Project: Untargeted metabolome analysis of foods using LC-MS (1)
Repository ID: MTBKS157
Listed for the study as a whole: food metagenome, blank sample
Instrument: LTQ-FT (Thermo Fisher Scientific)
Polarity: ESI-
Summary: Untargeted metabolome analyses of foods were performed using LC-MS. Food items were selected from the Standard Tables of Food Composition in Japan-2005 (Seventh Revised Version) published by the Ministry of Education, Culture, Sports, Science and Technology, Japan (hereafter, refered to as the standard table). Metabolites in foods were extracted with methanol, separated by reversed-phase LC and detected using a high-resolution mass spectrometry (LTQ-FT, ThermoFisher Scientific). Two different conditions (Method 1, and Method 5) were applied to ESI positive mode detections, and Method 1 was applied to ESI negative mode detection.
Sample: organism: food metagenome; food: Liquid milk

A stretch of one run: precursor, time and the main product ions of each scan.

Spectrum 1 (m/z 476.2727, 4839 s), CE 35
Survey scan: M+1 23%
280.306 ... 100 / 279.255 ... 38 / 281.258 ... 32

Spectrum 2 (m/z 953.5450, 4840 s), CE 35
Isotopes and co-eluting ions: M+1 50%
476.481 ... 100 / 758.739 ... 32 / 895.253 ... 26 / 781.507 ... 14 / 865.533 ... 9

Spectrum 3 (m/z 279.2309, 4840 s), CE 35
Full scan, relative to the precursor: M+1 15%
261.254 ... 100 / 243.935 ... 63 / 261.988 ... 32 / 243.023 ... 18 / 235.047 ... 14 / 235.888 ... 7 /
160.932 ... 5 / 245.982 ... 5 / 259.048 ... 5 / 152.964 ... 5 / 217.751 ... 4 / 241.842 ... 4

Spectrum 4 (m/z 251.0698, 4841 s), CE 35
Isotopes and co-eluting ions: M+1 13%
223.065 ... 100 / 209.190 ... 82 / 232.924 ... 68 / 207.099 ... 54 / 222.035 ... 53 / 214.845 ... 52 /
179.224 ... 27 / 208.163 ... 24 / 96.933 ... 23 / 195.111 ... 21 / 206.198 ... 18 / 235.227 ... 13 /
212.806 ... 11 / 183.210 ... 11

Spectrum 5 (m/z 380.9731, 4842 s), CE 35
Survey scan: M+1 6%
363.331 ... 100 / 337.136 ... 53 / 118.885 ... 30 / 335.387 ... 26 / 230.841 ... 13 / 352.135 ... 12 /
168.844 ... 11 / 345.188 ... 10 / 268.139 ... 8 / 313.193 ... 8 / 342.679 ... 8 / 282.748 ... 8 /
179.028 ... 8 / 243.175 ... 8

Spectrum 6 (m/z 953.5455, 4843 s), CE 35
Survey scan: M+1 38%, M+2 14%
935.493 ... 100 / 674.051 ... 35 / 833.614 ... 34 / 710.624 ... 28 / 597.198 ... 23 / 858.011 ... 12

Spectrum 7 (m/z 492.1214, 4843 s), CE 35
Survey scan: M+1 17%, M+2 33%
456.217 ... 100 / 454.170 ... 51 / 455.268 ... 14

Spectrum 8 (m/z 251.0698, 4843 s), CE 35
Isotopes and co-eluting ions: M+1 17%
214.967 ... 100 / 207.085 ... 59 / 233.132 ... 57 / 222.084 ... 44 / 209.204 ... 29 / 95.088 ... 24 /
208.113 ... 24 / 223.208 ... 22 / 155.007 ... 21 / 183.233 ... 18 / 179.189 ... 15 / 136.909 ... 14 /
161.203 ... 14 / 195.058 ... 14

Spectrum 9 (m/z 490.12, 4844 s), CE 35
454.200 ... 100 / 452.303 ... 5 / 472.070 ... 3 / 455.428 ... 3

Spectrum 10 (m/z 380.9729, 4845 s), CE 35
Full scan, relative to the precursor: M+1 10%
363.333 ... 100 / 337.094 ... 67 / 231.127 ... 50 / 119.093 ... 39 / 362.441 ... 39 / 284.315 ... 30 /
335.409 ... 24 / 280.198 ... 21 / 328.042 ... 20 / 169.048 ... 20 / 321.231 ... 19 / 255.171 ... 16 /
224.213 ... 16 / 292.143 ... 15

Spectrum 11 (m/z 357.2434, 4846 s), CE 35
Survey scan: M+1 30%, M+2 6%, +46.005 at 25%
339.291 ... 100 / 341.322 ... 20 / 323.353 ... 7 / 255.265 ... 5 / 271.131 ... 4 / 215.181 ... 3

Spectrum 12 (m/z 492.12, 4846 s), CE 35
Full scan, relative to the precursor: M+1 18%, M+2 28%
456.208 ... 100 / 454.316 ... 46 / 455.201 ... 26 / 448.103 ... 6 / 473.877 ... 5 / 429.311 ... 5 /
445.256 ... 3

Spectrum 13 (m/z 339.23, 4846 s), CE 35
321.245 ... 100 / 183.078 ... 28 / 323.346 ... 18 / 295.252 ... 6 / 184.019 ... 5 / 196.958 ... 4

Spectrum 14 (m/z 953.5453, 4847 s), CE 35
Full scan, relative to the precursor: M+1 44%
642.068 ... 100 / 936.732 ... 64 / 891.124 ... 50 / 903.924 ... 49 / 944.979 ... 23 / 825.381 ... 22 /
926.952 ... 20 / 896.600 ... 17

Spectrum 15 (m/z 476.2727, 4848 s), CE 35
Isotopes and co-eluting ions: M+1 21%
279.286 ... 100

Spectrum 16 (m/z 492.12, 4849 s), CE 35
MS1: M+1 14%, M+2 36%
456.252 ... 100 / 454.249 ... 44 / 455.257 ... 8 / 457.223 ... 6 / 445.458 ... 5 / 295.204 ... 4

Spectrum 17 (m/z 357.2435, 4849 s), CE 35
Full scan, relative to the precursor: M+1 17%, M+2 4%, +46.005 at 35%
339.286 ... 100 / 341.412 ... 11 / 323.304 ... 11 / 229.166 ... 5 / 313.354 ... 4 / 297.255 ... 3 /
285.277 ... 3

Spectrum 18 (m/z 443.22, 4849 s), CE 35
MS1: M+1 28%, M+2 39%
353.397 ... 100 / 387.315 ... 95 / 397.242 ... 53 / 235.299 ... 45 / 354.984 ... 42 / 399.323 ... 35 /
407.343 ... 35 / 283.090 ... 34 / 398.099 ... 30 / 381.726 ... 23 / 259.315 ... 22 / 405.357 ... 22 /
335.317 ... 21 / 253.185 ... 20

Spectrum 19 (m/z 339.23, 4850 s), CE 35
321.258 ... 100 / 183.102 ... 28 / 323.292 ... 18 / 295.114 ... 6 / 184.021 ... 5 / 322.190 ... 5 /
239.208 ... 5 / 277.108 ... 4

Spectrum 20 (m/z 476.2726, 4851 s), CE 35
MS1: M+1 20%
279.269 ... 100

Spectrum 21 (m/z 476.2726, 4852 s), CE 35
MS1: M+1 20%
279.267 ... 100 / 280.294 ... 38

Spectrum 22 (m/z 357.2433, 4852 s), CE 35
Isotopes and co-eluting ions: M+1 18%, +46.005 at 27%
339.326 ... 100 / 341.318 ... 12 / 297.356 ... 7 / 323.314 ... 7 / 285.294 ... 4 / 271.248 ... 4

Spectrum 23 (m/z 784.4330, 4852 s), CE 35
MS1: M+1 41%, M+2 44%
454.234 ... 100 / 748.620 ... 25 / 746.398 ... 6 / 724.834 ... 5 / 486.018 ... 5 / 739.998 ... 5 /
742.449 ... 5 / 782.640 ... 5 / 439.398 ... 4 / 778.797 ... 4 / 771.484 ... 3

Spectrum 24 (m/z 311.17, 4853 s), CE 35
183.045 ... 100 / 293.170 ... 96 / 184.063 ... 22 / 267.247 ... 21 / 249.258 ... 16 / 197.054 ... 14 /
170.097 ... 7 / 197.977 ... 7 / 247.314 ... 6 / 269.205 ... 5

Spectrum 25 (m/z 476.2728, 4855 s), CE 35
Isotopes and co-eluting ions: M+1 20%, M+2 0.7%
279.262 ... 100

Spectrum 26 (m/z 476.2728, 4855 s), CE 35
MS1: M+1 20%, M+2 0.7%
279.289 ... 100 / 280.292 ... 40

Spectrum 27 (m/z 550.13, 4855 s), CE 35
454.192 ... 100 / 219.910 ... 75 / 514.266 ... 39 / 532.166 ... 38 / 476.301 ... 19 / 201.946 ... 19 /
440.246 ... 8 / 446.217 ... 4 / 435.278 ... 3 / 477.101 ... 3 / 496.147 ... 3

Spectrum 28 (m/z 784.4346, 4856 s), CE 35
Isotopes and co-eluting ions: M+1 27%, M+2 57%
454.297 ... 100 / 748.668 ... 17 / 483.482 ... 6 / 439.177 ... 4 / 740.904 ... 4 / 755.852 ... 3 /
716.553 ... 3

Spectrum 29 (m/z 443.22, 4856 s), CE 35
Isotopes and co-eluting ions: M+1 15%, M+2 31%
425.093 ... 100 / 397.277 ... 29 / 405.289 ... 23 / 213.121 ... 23 / 388.308 ... 21 / 335.406 ... 20 /
353.336 ... 20 / 407.303 ... 20 / 383.323 ... 18 / 283.252 ... 16 / 384.102 ... 15 / 161.083 ... 14 /
368.013 ... 13 / 381.707 ... 12

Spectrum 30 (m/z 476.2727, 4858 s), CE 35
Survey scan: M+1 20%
279.299 ... 100

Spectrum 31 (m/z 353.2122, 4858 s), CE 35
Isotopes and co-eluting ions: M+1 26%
335.193 ... 100 / 337.279 ... 25 / 259.240 ... 18 / 309.301 ... 15 / 317.125 ... 6 / 307.279 ... 5 /
290.923 ... 4 / 152.919 ... 3 / 336.175 ... 3

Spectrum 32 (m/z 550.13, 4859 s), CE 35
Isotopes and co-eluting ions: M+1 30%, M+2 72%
454.275 ... 100 / 219.868 ... 47 / 514.174 ... 39 / 201.916 ... 13 / 504.143 ... 9 / 476.247 ... 7 /
532.187 ... 4 / 506.139 ... 3 / 377.450 ... 3 / 278.098 ... 3

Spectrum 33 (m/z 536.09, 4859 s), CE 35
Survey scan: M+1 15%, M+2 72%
500.009 ... 100 / 446.217 ... 14 / 490.115 ... 12 / 420.138 ... 10 / 490.974 ... 9 / 498.314 ... 8 /
491.804 ... 7 / 477.428 ... 7 / 516.022 ... 6 / 508.956 ... 6 / 425.998 ... 5 / 257.922 ... 5 /
207.155 ... 5 / 517.162 ... 4

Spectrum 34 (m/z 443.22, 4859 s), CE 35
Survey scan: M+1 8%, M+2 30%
407.166 ... 100 / 425.506 ... 88 / 369.320 ... 67 / 259.293 ... 62 / 399.304 ... 52 / 424.894 ... 47 /
420.471 ... 39 / 355.346 ... 39 / 357.236 ... 36 / 427.521 ... 33 / 230.822 ... 33 / 388.769 ... 28 /
237.106 ... 26 / 341.275 ... 24

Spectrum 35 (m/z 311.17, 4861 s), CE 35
183.050 ... 100 / 293.277 ... 71 / 267.330 ... 26 / 184.139 ... 16 / 239.111 ... 14 / 249.296 ... 12 /
197.121 ... 8 / 253.169 ... 5 / 275.197 ... 5 / 198.055 ... 4 / 213.069 ... 4 / 265.196 ... 4 /
273.046 ... 3 / 212.026 ... 3

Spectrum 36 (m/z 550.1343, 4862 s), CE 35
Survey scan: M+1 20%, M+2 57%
219.851 ... 100 / 454.285 ... 96 / 514.104 ... 67 / 201.832 ... 39 / 463.104 ... 10 / 478.078 ... 9 /
532.438 ... 7 / 476.488 ... 6 / 505.143 ... 5 / 412.184 ... 5 / 460.268 ... 5 / 244.088 ... 4 /
506.613 ... 4 / 495.327 ... 4

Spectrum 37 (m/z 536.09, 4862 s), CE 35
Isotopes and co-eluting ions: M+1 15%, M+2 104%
499.966 ... 100 / 446.358 ... 17 / 477.584 ... 12 / 482.415 ... 8 / 519.283 ... 8 / 517.482 ... 8 /
500.692 ... 8 / 432.099 ... 7 / 476.363 ... 6 / 473.400 ... 6 / 200.910 ... 6 / 177.820 ... 5 /
498.382 ... 5 / 376.196 ... 5

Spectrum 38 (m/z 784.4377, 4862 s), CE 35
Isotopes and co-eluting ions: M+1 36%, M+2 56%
454.215 ... 100 / 748.451 ... 21 / 417.856 ... 4 / 439.216 ... 3 / 369.347 ... 3

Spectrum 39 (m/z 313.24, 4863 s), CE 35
295.213 ... 100 / 267.269 ... 77 / 269.264 ... 45 / 251.292 ... 12 / 185.005 ... 11 / 253.219 ... 9 /
297.323 ... 8 / 229.267 ... 8 / 293.230 ... 8 / 249.276 ... 8 / 277.227 ... 8 / 183.235 ... 7 /
298.977 ... 4 / 265.265 ... 4

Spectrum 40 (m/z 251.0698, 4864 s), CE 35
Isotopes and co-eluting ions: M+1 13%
233.098 ... 100 / 214.913 ... 94 / 207.080 ... 89 / 223.222 ... 56 / 222.031 ... 38 / 209.231 ... 26 /
195.230 ... 20 / 179.157 ... 19 / 174.067 ... 19 / 205.203 ... 18 / 207.989 ... 17 / 161.100 ... 16 /
169.166 ... 11 / 182.892 ... 10

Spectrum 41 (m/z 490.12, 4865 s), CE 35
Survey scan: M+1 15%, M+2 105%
454.286 ... 100

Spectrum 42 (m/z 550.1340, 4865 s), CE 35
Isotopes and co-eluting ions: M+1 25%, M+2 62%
219.863 ... 100 / 454.260 ... 94 / 514.184 ... 41 / 201.791 ... 24 / 503.926 ... 11 / 460.112 ... 10 /
313.928 ... 10 / 531.211 ... 9 / 279.934 ... 8 / 322.883 ... 6 / 425.940 ... 5 / 258.076 ... 5 /
200.839 ... 4 / 462.661 ... 4

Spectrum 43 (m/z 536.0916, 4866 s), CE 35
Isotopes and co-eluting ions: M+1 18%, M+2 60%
500.154 ... 100 / 477.541 ... 16 / 446.179 ... 16 / 517.919 ... 15 / 490.294 ... 12 / 200.894 ... 12 /
476.728 ... 10 / 473.467 ... 9 / 482.356 ... 8 / 498.088 ... 8 / 521.147 ... 8 / 340.974 ... 8 /
434.887 ... 8 / 301.107 ... 6

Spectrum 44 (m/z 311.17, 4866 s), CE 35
182.993 ... 100 / 293.222 ... 91 / 249.208 ... 22 / 267.306 ... 17 / 247.285 ... 15 / 184.081 ... 12 /
198.125 ... 9 / 239.250 ... 5 / 253.053 ... 5 / 217.035 ... 5 / 283.316 ... 4

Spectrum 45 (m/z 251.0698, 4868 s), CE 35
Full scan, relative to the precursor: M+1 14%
207.132 ... 100 / 214.837 ... 84 / 233.109 ... 28 / 223.034 ... 21 / 193.780 ... 11 / 205.945 ... 9 /
220.979 ... 7 / 123.846 ... 7 / 215.944 ... 6 / 125.085 ... 6 / 224.094 ... 5 / 218.037 ... 4 /
219.204 ... 4

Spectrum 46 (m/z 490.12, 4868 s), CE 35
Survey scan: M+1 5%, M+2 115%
454.314 ... 100 / 453.662 ... 8

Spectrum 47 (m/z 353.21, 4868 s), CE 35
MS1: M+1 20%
335.269 ... 100 / 337.339 ... 26 / 259.310 ... 17 / 309.161 ... 7 / 307.214 ... 6 / 257.225 ... 5 /
317.198 ... 3

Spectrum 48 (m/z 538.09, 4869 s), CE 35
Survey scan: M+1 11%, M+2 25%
502.157 ... 100 / 500.339 ... 70 / 281.936 ... 28 / 499.735 ... 28 / 491.789 ... 27 / 478.452 ... 23 /
258.896 ... 21 / 519.529 ... 19 / 522.343 ... 15 / 481.243 ... 15 / 484.275 ... 12 / 446.296 ... 12 /
256.780 ... 12 / 237.974 ... 11

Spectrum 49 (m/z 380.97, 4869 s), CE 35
337.157 ... 100 / 363.405 ... 80 / 362.376 ... 73 / 347.088 ... 57 / 339.241 ... 47 / 280.073 ... 40 /
345.135 ... 39 / 320.993 ... 38 / 247.237 ... 38 / 301.116 ... 32 / 225.010 ... 30 / 323.325 ... 29 /
353.043 ... 28 / 297.101 ... 27

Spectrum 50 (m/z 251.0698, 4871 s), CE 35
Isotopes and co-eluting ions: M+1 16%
214.914 ... 100 / 209.170 ... 54 / 206.967 ... 48 / 232.939 ... 48 / 160.900 ... 28 / 222.967 ... 17 /
163.109 ... 17 / 210.156 ... 13 / 183.121 ... 12 / 191.052 ... 9 / 224.243 ... 9 / 176.855 ... 9 /
190.158 ... 9 / 166.938 ... 8

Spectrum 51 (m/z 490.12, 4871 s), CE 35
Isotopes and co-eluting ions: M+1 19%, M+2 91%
454.212 ... 100

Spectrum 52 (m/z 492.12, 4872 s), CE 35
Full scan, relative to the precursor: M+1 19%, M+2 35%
456.242 ... 100 / 454.219 ... 40 / 455.271 ... 20 / 445.386 ... 4 / 446.194 ... 4

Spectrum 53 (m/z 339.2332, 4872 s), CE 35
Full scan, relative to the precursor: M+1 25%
321.265 ... 100 / 323.266 ... 18 / 183.040 ... 16 / 295.239 ... 8 / 197.010 ... 5

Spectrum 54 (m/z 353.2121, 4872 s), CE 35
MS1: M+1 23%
335.365 ... 100 / 337.315 ... 20 / 259.323 ... 16 / 336.128 ... 5 / 318.286 ... 4 / 156.867 ... 4 /
152.948 ... 4

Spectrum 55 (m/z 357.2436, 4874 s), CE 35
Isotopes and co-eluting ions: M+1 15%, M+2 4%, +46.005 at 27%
339.356 ... 100 / 341.389 ... 20 / 323.389 ... 13 / 285.355 ... 5 / 271.092 ... 4 / 313.293 ... 4

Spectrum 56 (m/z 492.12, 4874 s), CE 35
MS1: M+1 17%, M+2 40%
456.231 ... 100 / 454.257 ... 38 / 455.262 ... 28 / 457.297 ... 3

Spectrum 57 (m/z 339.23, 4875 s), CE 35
321.260 ... 100 / 182.972 ... 27 / 323.229 ... 20 / 295.164 ... 7 / 303.169 ... 5 / 183.993 ... 5 /
275.280 ... 4

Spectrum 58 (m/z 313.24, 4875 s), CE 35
295.218 ... 100 / 267.253 ... 40 / 269.201 ... 30 / 251.261 ... 23 / 297.233 ... 10 / 197.098 ... 8 /
227.276 ... 7 / 293.292 ... 6 / 199.098 ... 5 / 277.186 ... 4 / 241.204 ... 4

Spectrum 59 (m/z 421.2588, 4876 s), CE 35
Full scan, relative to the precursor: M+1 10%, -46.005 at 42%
403.133 ... 100 / 375.056 ... 63 / 357.384 ... 60 / 338.978 ... 47 / 386.152 ... 37 / 289.143 ... 17 /
404.237 ... 14 / 383.087 ... 14 / 275.082 ... 14 / 376.801 ... 13 / 378.095 ... 13 / 355.134 ... 12 /
235.953 ... 11 / 354.393 ... 10

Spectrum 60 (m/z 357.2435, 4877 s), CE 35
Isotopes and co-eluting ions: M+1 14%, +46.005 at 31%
339.255 ... 100 / 341.323 ... 15 / 297.257 ... 9 / 313.357 ... 7 / 299.304 ... 3

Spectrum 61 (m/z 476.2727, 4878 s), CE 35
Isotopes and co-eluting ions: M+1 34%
279.224 ... 100 / 196.009 ... 3 / 440.100 ... 3

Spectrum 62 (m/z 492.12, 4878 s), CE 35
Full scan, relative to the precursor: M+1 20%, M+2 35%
456.320 ... 100 / 454.239 ... 33 / 455.307 ... 26 / 445.427 ... 6 / 447.411 ... 4 / 473.499 ... 4

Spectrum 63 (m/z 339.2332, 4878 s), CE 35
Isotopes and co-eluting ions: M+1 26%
321.360 ... 100 / 182.981 ... 34 / 323.343 ... 23 / 295.189 ... 5 / 197.006 ... 5 / 170.127 ... 5 /
156.077 ... 3

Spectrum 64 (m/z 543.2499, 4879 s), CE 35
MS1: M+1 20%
227.151 ... 100 / 241.000 ... 88 / 315.104 ... 70 / 525.212 ... 61 / 363.266 ... 37 / 222.966 ... 28 /
498.358 ... 15 / 381.369 ... 13 / 526.414 ... 13 / 451.453 ... 13 / 407.308 ... 11 / 507.327 ... 11 /
411.237 ... 10 / 497.689 ... 10

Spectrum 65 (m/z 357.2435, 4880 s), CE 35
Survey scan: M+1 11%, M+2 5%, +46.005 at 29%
339.309 ... 100 / 341.334 ... 19 / 323.270 ... 8 / 285.298 ... 6 / 311.347 ... 4 / 243.209 ... 3 /
297.264 ... 3

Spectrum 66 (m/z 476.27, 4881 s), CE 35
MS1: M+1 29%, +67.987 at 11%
279.312 ... 100

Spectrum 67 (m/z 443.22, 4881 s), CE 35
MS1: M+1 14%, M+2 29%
353.283 ... 100 / 425.454 ... 98 / 424.852 ... 60 / 369.660 ... 60 / 357.125 ... 55 / 406.116 ... 54 /
397.271 ... 48 / 398.946 ... 40 / 323.218 ... 39 / 355.314 ... 36 / 380.750 ... 31 / 371.074 ... 28 /
335.333 ... 23 / 201.847 ... 23

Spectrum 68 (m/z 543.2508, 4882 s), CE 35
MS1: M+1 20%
241.045 ... 100 / 227.210 ... 71 / 525.365 ... 67 / 315.153 ... 66 / 497.189 ... 28 / 363.227 ... 28 /
496.151 ... 19 / 423.444 ... 15 / 512.381 ... 14 / 500.116 ... 12 / 498.972 ... 11 / 443.344 ... 10 /
447.261 ... 8 / 507.144 ... 8

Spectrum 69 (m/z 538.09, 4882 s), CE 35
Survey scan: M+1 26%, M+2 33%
502.111 ... 100 / 478.277 ... 66 / 520.289 ... 28 / 519.317 ... 24 / 500.009 ... 20 / 393.965 ... 16 /
281.980 ... 16 / 447.802 ... 14 / 521.491 ... 12 / 484.204 ... 11 / 494.121 ... 9 / 437.350 ... 8 /
470.429 ... 8 / 261.998 ... 7

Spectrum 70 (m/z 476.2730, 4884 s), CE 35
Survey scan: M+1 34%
440.083 ... 100 / 457.728 ... 98 / 433.386 ... 38 / 415.108 ... 34 / 214.051 ... 32 / 458.764 ... 27 /
431.526 ... 22 / 336.071 ... 14 / 461.531 ... 14 / 182.978 ... 13 / 448.255 ... 12 / 196.048 ... 11 /
370.199 ... 9 / 140.185 ... 8

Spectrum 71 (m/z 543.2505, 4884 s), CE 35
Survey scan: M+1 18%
227.211 ... 100 / 525.285 ... 71 / 241.021 ... 63 / 315.196 ... 58 / 363.353 ... 38 / 483.453 ... 19 /
533.520 ... 16 / 223.120 ... 15 / 508.184 ... 14 / 292.941 ... 13 / 153.116 ... 12 / 423.205 ... 11 /
465.453 ... 10 / 429.716 ... 9

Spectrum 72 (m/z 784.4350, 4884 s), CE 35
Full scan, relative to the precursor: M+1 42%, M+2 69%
454.257 ... 100 / 748.428 ... 41 / 723.096 ... 7 / 330.212 ... 3

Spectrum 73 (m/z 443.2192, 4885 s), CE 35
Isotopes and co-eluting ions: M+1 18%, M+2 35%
407.385 ... 100 / 425.496 ... 85 / 353.297 ... 83 / 335.207 ... 77 / 397.174 ... 68 / 185.225 ... 68 /
389.442 ... 51 / 398.966 ... 50 / 401.179 ... 34 / 256.078 ... 32 / 277.305 ... 31 / 429.216 ... 31 /
363.128 ... 31 / 424.483 ... 28

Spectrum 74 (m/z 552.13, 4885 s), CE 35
456.281 ... 100 / 221.835 ... 78 / 516.078 ... 34 / 203.882 ... 24 / 514.063 ... 18 / 455.311 ... 15 /
219.906 ... 15 / 502.479 ... 13 / 489.674 ... 13 / 533.483 ... 11 / 454.345 ... 10 / 494.175 ... 9 /
438.060 ... 9 / 498.368 ... 8

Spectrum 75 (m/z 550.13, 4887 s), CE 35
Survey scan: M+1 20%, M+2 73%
454.245 ... 100 / 219.819 ... 41 / 514.296 ... 34 / 531.917 ... 12 / 512.098 ... 9 / 504.262 ... 7 /
260.019 ... 6 / 535.533 ... 5 / 490.500 ... 4 / 280.149 ... 4 / 256.029 ... 3

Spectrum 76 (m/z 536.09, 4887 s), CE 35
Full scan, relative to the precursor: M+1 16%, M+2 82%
500.169 ... 100 / 498.293 ... 20 / 462.123 ... 15 / 482.126 ... 10 / 499.519 ... 10 / 518.688 ... 9 /
326.165 ... 8 / 259.977 ... 8 / 517.563 ... 8 / 492.682 ... 8 / 440.281 ... 7 / 491.119 ... 6 /
427.190 ... 5 / 507.609 ... 5

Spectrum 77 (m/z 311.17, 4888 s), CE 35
293.238 ... 100 / 182.956 ... 97 / 184.089 ... 17 / 267.243 ... 16 / 197.000 ... 10 / 225.194 ... 7 /
247.287 ... 5 / 197.965 ... 5 / 265.017 ... 4 / 283.238 ... 4 / 272.896 ... 4 / 275.032 ... 3

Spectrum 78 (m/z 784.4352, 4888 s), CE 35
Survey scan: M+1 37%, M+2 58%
454.249 ... 100 / 748.286 ... 21 / 748.999 ... 3

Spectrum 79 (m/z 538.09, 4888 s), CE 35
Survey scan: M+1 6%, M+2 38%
502.068 ... 100 / 500.036 ... 58 / 478.185 ... 45 / 520.729 ... 15 / 493.785 ... 14 / 519.596 ... 12 /
237.880 ... 11 / 400.324 ... 10 / 510.748 ... 9 / 282.048 ... 9 / 470.173 ... 8 / 474.288 ... 8 /
464.373 ... 7 / 449.286 ... 7

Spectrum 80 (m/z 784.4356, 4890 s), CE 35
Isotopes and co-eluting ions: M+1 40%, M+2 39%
454.327 ... 100 / 748.489 ... 21 / 766.211 ... 10 / 439.249 ... 7 / 738.228 ... 7 / 775.668 ... 7 /
740.551 ... 5 / 578.777 ... 4 / 700.591 ... 3

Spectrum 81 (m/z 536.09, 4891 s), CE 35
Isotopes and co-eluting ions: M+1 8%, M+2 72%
500.145 ... 100 / 446.291 ... 41 / 482.352 ... 30 / 244.860 ... 18 / 386.141 ... 16 / 492.226 ... 16 /
257.097 ... 12 / 498.382 ... 12 / 419.278 ... 12 / 490.284 ... 10 / 507.101 ... 9 / 491.540 ... 8 /
358.147 ... 7 / 467.521 ... 7

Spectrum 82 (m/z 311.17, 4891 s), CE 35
182.960 ... 100 / 293.280 ... 75 / 267.280 ... 23 / 183.988 ... 19 / 238.965 ... 11 / 197.056 ... 8 /
248.813 ... 6 / 237.221 ... 4 / 253.210 ... 4 / 283.251 ... 4

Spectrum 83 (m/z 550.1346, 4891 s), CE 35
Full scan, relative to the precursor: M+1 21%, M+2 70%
219.916 ... 100 / 514.141 ... 75 / 454.204 ... 56 / 531.845 ... 19 / 201.927 ... 17 / 505.807 ... 7 /
462.028 ... 6 / 177.815 ... 6 / 464.449 ... 6 / 476.318 ... 5 / 421.420 ... 5 / 337.916 ... 4 /
486.215 ... 4 / 166.821 ... 3

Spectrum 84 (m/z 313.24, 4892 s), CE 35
295.220 ... 100 / 269.202 ... 47 / 251.200 ... 45 / 297.217 ... 17 / 184.781 ... 15 / 241.186 ... 12 /
285.199 ... 11 / 253.310 ... 9 / 126.922 ... 6 / 277.125 ... 6 / 227.063 ... 6 / 269.959 ... 5 /
239.081 ... 5 / 265.092 ... 5

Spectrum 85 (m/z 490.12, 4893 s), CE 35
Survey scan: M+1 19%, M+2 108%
454.148 ... 100 / 455.115 ... 4

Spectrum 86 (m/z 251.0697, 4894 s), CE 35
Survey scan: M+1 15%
215.001 ... 100 / 209.187 ... 65 / 233.212 ... 55 / 206.909 ... 33 / 183.167 ... 32 / 223.083 ... 32 /
222.058 ... 18 / 195.045 ... 17 / 189.095 ... 17 / 191.111 ... 17 / 207.998 ... 14 / 166.972 ... 12 /
163.016 ... 10 / 80.877 ... 9

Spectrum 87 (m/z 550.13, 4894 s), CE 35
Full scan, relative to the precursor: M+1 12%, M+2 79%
454.267 ... 100 / 219.769 ... 89 / 514.195 ... 60 / 201.906 ... 23 / 532.072 ... 13 / 166.790 ... 12 /
384.086 ... 12 / 487.480 ... 11 / 452.255 ... 11 / 482.191 ... 9 / 533.442 ... 8 / 201.089 ... 8 /
377.949 ... 7 / 531.223 ... 7

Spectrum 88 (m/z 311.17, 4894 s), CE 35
183.000 ... 100 / 293.359 ... 87 / 267.282 ... 34 / 249.211 ... 16 / 292.702 ... 10 / 184.020 ... 9 /
198.081 ... 6 / 197.011 ... 5 / 283.279 ... 5 / 225.209 ... 4 / 253.209 ... 4 / 170.036 ... 3

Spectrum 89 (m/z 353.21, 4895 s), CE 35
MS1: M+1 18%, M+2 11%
335.248 ... 100 / 259.309 ... 22 / 337.316 ... 18 / 152.944 ... 5 / 325.168 ... 4 / 317.120 ... 4 /
199.136 ... 3

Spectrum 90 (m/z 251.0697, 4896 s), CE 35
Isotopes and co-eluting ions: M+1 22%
214.947 ... 100 / 209.252 ... 85 / 233.235 ... 73 / 223.201 ... 65 / 207.044 ... 53 / 205.221 ... 34 /
177.003 ... 32 / 195.181 ... 31 / 235.976 ... 30 / 135.060 ... 29 / 235.066 ... 28 / 109.137 ... 23 /
190.966 ... 20 / 153.039 ... 19

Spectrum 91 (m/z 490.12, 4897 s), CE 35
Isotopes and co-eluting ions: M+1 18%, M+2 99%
454.229 ... 100
